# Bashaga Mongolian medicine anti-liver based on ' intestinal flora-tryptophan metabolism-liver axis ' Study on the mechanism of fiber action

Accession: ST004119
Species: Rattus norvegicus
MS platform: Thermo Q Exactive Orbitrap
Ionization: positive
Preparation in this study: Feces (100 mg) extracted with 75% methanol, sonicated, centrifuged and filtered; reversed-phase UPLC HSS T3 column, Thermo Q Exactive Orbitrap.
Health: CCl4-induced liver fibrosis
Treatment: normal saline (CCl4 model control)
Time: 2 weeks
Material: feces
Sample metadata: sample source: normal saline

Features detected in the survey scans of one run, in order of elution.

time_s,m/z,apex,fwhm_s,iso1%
533,395.2231,5.6e5,9,-
533,639.4859,5.4e5,13,-
533,111.0809,5.3e5,11,-
533,109.1017,5.2e5,9,-
533,123.1172,5.2e5,9,-
533,595.4212,4.9e5,9,-
533,203.1432,4.9e5,9,-
533,115.0758,4.6e5,9,-
533,151.1483,4.0e5,11,-
533,833.4792,3.8e5,17,56
533,291.2322,3.3e5,15,-
533,455.3142,3.3e5,17,-
533,349.2351,3.2e5,15,-
533,411.3264,3.1e5,11,-
533,137.1327,3.0e5,13,-
533,107.0861,2.3e5,15,-
533,769.4229,2.3e5,19,-
533,521.3241,2.1e5,24,-
533,558.3849,1.8e5,26,-
533,328.3033,1.7e5,11,-
533,336.2380,1.6e5,28,-
533,746.4888,1.6e5,22,-
533,499.3769,1.6e5,22,-
533,475.2522,1.5e5,26,-
535,407.3316,2.0e6,9,37
535,556.4057,1.4e6,11,37
535,349.2739,1.3e6,13,26
535,245.1902,1.1e6,9,-
535,219.1745,7.5e5,11,-
535,203.1797,7.5e5,11,-
535,189.1640,7.5e5,11,-
535,331.2631,7.4e5,6,-
535,573.4084,7.1e5,9,45
535,313.2526,7.0e5,9,-
535,217.1953,6.4e5,11,-
535,175.1484,5.3e5,11,-
535,327.2684,5.3e5,9,-
535,259.2060,4.9e5,11,-
535,133.1014,4.1e5,11,-
535,201.1640,3.8e5,11,-
